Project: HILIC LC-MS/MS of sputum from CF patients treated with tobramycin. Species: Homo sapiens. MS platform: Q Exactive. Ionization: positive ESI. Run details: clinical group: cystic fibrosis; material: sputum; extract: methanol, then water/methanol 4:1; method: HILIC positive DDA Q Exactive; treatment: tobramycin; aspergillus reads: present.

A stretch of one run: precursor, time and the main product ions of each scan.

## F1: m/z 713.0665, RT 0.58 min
88.0635	8
177.0434	72
179.0405	89
181.0374	20
230.0471	5
232.0434	8
283.0494	42
285.0463	100
287.0434	57
289.0395	7
336.0526	14
338.0497	52
340.0471	42
342.0443	8

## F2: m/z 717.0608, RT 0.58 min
88.0637	10
90.0607	9
177.0433	46
179.0405	96
181.0375	56
183.0349	9
232.0442	7
283.0490	7
285.0465	63
287.0435	100
289.0405	48
290.0019	4
338.0494	20
340.0475	48
342.0440	42
344.0408	8

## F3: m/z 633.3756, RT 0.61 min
90.0356	6
136.0759	28
184.1124	30
198.1273	100
199.1293	9
205.2367	7
210.1274	10
288.0654	7
390.2172	9
392.0843	6
445.7527	6
447.8170	7
588.3486	10

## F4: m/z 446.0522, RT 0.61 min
171.0916	62
172.0949	5
188.0819	4
199.0864	100
200.0895	10
230.0922	40
428.1721	5

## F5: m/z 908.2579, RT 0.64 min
91.0573	100
167.0553	59
225.0426	34
226.0430	10
239.0945	46
240.0964	31
285.0091	32
299.0611	55
300.0614	22
301.0589	19
355.0699	45
356.0715	23
357.0685	30
359.0274	56
360.0292	37
361.0241	41
429.0888	19
431.0863	32

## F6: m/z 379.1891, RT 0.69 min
89.0596	7
205.0250	4
212.1074	7
226.1229	9
227.1296	5
281.1280	100
282.1316	29
324.1345	10

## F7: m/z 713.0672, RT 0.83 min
88.0636	11
177.0433	65
179.0405	83
181.0369	16
232.0432	7
283.0496	39
285.0463	100
287.0428	45
289.0407	7
336.0528	14
338.0491	45
340.0479	36
342.0444	10

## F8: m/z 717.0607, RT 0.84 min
88.0639	10
93.0190	7
177.0430	43
179.0403	100
181.0374	58
183.0356	6
285.0464	62
287.0426	91
289.0413	49
291.0356	8
338.0518	21
340.0483	50
342.0438	39
344.0398	6
376.9966	5
393.7934	6
586.3245	6
613.4988	6

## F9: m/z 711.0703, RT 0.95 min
88.0635	13
171.1012	4
177.0436	100
179.0407	67
181.0376	6
283.0495	64
285.0463	89
287.0439	23
336.0524	33
338.0502	59
340.0482	19
464.3736	5

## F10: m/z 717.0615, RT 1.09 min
88.0638	7
90.0608	13
177.0435	36
179.0405	90
181.0375	54
232.0438	5
283.0485	7
285.0462	69
287.0437	100
289.0406	50
338.0501	18
340.0478	60
342.0450	39
344.0423	14

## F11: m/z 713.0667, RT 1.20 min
88.0635	11
90.0607	4
177.0434	84
179.0405	100
181.0376	26
232.0436	6
283.0493	43
285.0463	100
287.0435	59
289.0395	9
336.0539	14
338.0502	52
340.0474	47
342.0455	9

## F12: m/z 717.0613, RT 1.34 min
88.0636	10
90.0608	8
177.0434	43
179.0404	100
181.0373	55
183.0348	8
232.0436	6
234.0408	6
283.0494	9
285.0466	49
287.0434	95
289.0404	43
291.0378	6
338.0487	15
340.0474	42
342.0442	42
344.0410	9
